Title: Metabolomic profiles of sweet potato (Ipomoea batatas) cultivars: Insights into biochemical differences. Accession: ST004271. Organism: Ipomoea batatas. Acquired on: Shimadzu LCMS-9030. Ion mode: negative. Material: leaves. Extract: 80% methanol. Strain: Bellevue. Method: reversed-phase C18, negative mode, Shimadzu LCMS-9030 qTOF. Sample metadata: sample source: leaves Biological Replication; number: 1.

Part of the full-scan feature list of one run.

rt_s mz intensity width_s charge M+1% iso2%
620 775.535 3.3e3 14 - - -
620 830.475 2.5e3 15 - - -
621 812.464 2.1e3 13 - - -
621 816.503 1.4e3 10 - - -
621 832.481 9.2e2 4 - - -
621 752.520 1.9e3 14 - - -
621 843.513 1.2e3 5 - - -
621 795.462 8.6e2 13 - - -
622 847.497 1.8e3 12 - - -
622 776.538 1.8e3 12 - - -
623 802.567 1.2e3 15 - - -
623 712.667 9.8e2 6 - - -
623 844.674 9.3e2 6 - - -
624 748.660 1.2e3 6 - - -
624 758.730 2.0e3 5 - - -
625 758.710 3.0e3 1 - - -
625 832.488 9.2e2 2 - - -
625 759.674 8.6e2 4 - - -
626 811.519 1.4e3 14 - - -
626 843.512 1.2e3 2 - - -
628 758.689 1.2e3 3 - - -
629 759.713 1.3e3 5 - - -
629 843.528 1.0e3 3 - - -
629 758.726 1.6e3 2 - - -
629 748.689 8.8e2 1 - - -
630 817.512 1.6e3 8 1 58 -
630 843.498 8.8e2 2 - - -
631 758.688 9.2e2 2 - - -
633 415.322 1.8e3 7 1 30 -
634 809.502 2.7e3 8 - - -
634 811.513 1.5e3 4 - - -
635 409.312 1.2e3 30 - - -
636 811.502 1.5e3 7 - - -
636 835.527 1.8e3 40 - - -
637 821.535 1.9e3 7 1 27 -
640 843.530 9.7e2 13 - - -
643 503.315 9.0e2 11 - - -
645 433.346 1.9e3 23 - - -
645 607.399 1.2e3 11 - - -
645 713.515 1.4e3 26 - - -
645 901.509 8.9e2 38 - - -
645 789.518 1.6e3 8 1 55 -
647 839.501 2.6e3 25 - - -
647 840.505 1.3e3 24 - - -
647 637.410 1.2e3 14 - - -
648 987.629 2.3e3 13 1 60 -
649 441.338 2.0e3 7 - - -
650 415.323 2.0e3 8 1 36 -
652 684.471 2.2e3 38 - - -
652 248.961 9.2e2 11 - - -
654 311.169 8.8e2 27 - - -
654 311.202 1.5e3 38 - - -
655 738.555 8.9e2 6 - - -
656 383.354 3.6e3 8 1 32 -
656 784.560 1.5e3 8 1 59 -
658 809.505 2.2e3 9 - - -
659 810.509 1.4e3 5 - - -
660 734.479 1.8e3 18 - - -
661 685.477 8.9e2 33 - - -
661 811.500 8.9e2 5 - - -
661 767.533 8.7e2 14 - - -
662 974.573 9.0e2 8 - - -
662 760.559 1.3e3 8 - - -
662 973.570 1.3e3 8 - - -
663 733.524 1.4e3 7 - - -
663 937.591 1.3e3 7 - - -
663 828.496 2.0e3 6 1 53 -
664 732.521 2.8e3 8 - - -
664 743.553 2.9e3 9 1 33 -
664 734.521 1.1e3 7 - - -
665 696.544 1.0e3 10 - - -
665 810.532 9.0e2 1 - - -
666 442.342 2.6e3 7 - - -
674 144.923 8.8e2 12 - - -
675 134.894 1.2e3 10 - - -
685 168.836 1.1e3 7 - - -
687 174.956 1.9e3 19 - - -
689 170.833 1.3e3 17 - - -
689 172.831 1.1e3 4 - - -
693 162.839 1.5e3 5 - - -
693 160.842 1.3e3 9 - - -
696 221.947 1.3e3 12 - - -
698 338.874 1.0e3 3 - - -
698 264.873 9.2e2 2 - - -
700 320.886 1.3e3 23 - - -
701 472.834 1.2e3 17 - - -
701 170.871 9.2e2 14 - - -
702 312.852 1.2e3 17 - - -
702 258.916 1.4e3 28 - - -
702 338.869 1.6e3 2 - - -
703 134.865 1.2e3 20 - - -
703 136.909 1.1e3 8 - - -
703 132.868 9.7e2 13 - - -
703 328.830 1.3e3 17 - - -
704 335.862 1.1e3 11 - - -
705 322.880 2.0e3 17 - - -
705 554.721 1.8e3 15 - - -
705 334.864 8.9e2 11 - - -
705 145.931 8.7e2 11 - - -
706 316.802 9.6e2 20 - - -
